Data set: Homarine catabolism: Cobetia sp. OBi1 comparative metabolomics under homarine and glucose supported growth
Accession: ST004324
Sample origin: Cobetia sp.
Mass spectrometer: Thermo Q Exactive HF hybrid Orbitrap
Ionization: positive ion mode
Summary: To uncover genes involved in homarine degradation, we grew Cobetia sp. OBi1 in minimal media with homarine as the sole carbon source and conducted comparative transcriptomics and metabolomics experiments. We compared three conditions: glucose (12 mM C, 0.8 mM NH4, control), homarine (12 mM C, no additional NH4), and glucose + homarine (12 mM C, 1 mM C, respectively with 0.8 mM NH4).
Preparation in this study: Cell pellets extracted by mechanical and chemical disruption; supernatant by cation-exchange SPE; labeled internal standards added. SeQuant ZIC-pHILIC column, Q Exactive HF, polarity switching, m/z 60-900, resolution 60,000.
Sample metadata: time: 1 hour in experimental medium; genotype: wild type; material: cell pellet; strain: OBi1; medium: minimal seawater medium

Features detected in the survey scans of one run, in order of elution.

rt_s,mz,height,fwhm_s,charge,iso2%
579,344.042,8.2e4,8,-,-
579,711.570,7.0e4,4,-,-
579,823.067,6.9e4,5,-,-
581,871.077,6.4e4,7,-,-
581,141.067,5.2e4,6,-,-
581,162.112,4.9e4,10,-,-
581,611.056,2.4e4,7,-,-
582,656.069,2.9e4,6,-,-
583,722.016,4.0e4,10,-,-
583,500.055,3.0e4,7,-,-
583,93.045,2.4e4,12,-,-
584,256.082,7.5e4,14,-,-
584,310.550,2.0e4,6,-,-
584,877.069,1.6e4,4,-,-
585,158.027,4.7e4,69,-,-
585,93.022,3.5e4,75,-,-
585,120.056,1.7e4,14,-,-
585,112.062,5.9e4,7,-,-
585,61.061,8.2e3,6,-,-
587,106.053,2.6e4,14,-,-
587,766.092,1.7e4,7,-,-
587,111.064,1.5e4,52,-,-
587,67.042,9.1e3,7,-,-
588,183.113,2.9e4,17,-,-
588,345.003,1.2e4,7,-,-
588,107.071,1.1e4,8,-,-
588,72.045,8.4e3,14,-,-
588,318.300,7.4e3,8,-,-
588,247.129,3.3e4,12,-,-
588,198.011,2.4e4,12,-,-
588,200.008,1.6e4,5,-,-
588,724.014,1.1e4,5,-,-
588,123.115,8.6e3,12,-,-
589,173.021,4.3e4,12,-,-
589,115.087,2.3e4,58,-,-
589,111.081,9.9e3,51,-,-
590,292.116,5.0e4,6,-,-
590,186.076,2.9e4,19,-,-
590,127.050,2.5e4,66,-,-
590,171.092,2.4e4,40,-,-
590,152.057,2.1e4,11,-,-
590,284.099,1.4e4,17,-,-
590,184.030,1.3e4,11,-,-
592,292.014,8.6e4,50,-,-
592,338.342,7.2e4,64,1,-
592,124.076,5.4e4,22,-,-
592,162.095,3.4e4,20,-,-
592,182.033,3.1e4,13,-,-
592,89.035,2.4e4,64,-,-
592,223.977,2.3e4,61,-,-
592,348.980,2.0e4,7,-,-
592,244.118,1.7e4,28,-,-
592,257.153,1.5e4,12,-,-
592,226.108,1.4e4,26,-,-
592,123.081,1.2e4,6,-,-
592,133.061,1.2e4,18,-,-
592,289.176,9.4e3,12,-,-
592,122.071,9.2e3,19,-,-
592,457.113,8.7e3,13,-,-
592,198.113,7.6e3,14,-,-
593,239.139,9.1e4,66,1,-
593,198.097,3.4e4,5,-,-
593,117.114,3.3e4,7,-,-
593,450.991,1.6e4,9,-,-
593,191.111,9.4e3,13,-,-
593,115.076,8.4e3,13,-,-
593,167.107,8.1e3,10,-,-
593,164.107,7.9e3,6,-,-
594,153.090,8.0e4,9,-,-
594,325.035,5.1e4,7,-,-
594,183.074,3.5e4,20,-,-
594,155.087,2.9e4,5,-,-
594,285.014,2.6e4,9,-,-
594,187.144,2.0e4,36,-,-
594,312.041,2.0e4,21,-,-
594,537.073,1.4e4,5,-,-
594,121.975,1.4e4,13,-,-
594,502.110,1.3e4,6,-,-
594,256.166,1.2e4,34,-,-
594,324.077,1.2e4,48,-,-
594,559.054,1.1e4,7,-,-
594,138.906,1.1e4,5,-,-
594,85.051,1.1e4,16,-,-
594,136.076,1.0e4,51,-,-
594,404.976,8.8e3,6,-,-
594,176.962,8.7e3,6,-,-
594,139.075,8.1e3,4,-,-
594,392.288,7.3e3,13,-,-
595,131.118,7.0e4,226,-,-
595,347.017,6.1e4,8,-,-
595,82.945,4.5e4,14,-,-
595,219.134,3.3e4,25,-,-
595,284.197,3.1e4,53,-,-
595,96.922,2.5e4,21,-,-
595,206.040,2.5e4,9,-,-
595,292.035,2.4e4,13,-,-
595,306.996,2.4e4,9,-,-
595,184.058,2.0e4,9,-,-
595,240.054,1.8e4,6,-,-
595,480.128,1.6e4,6,-,-
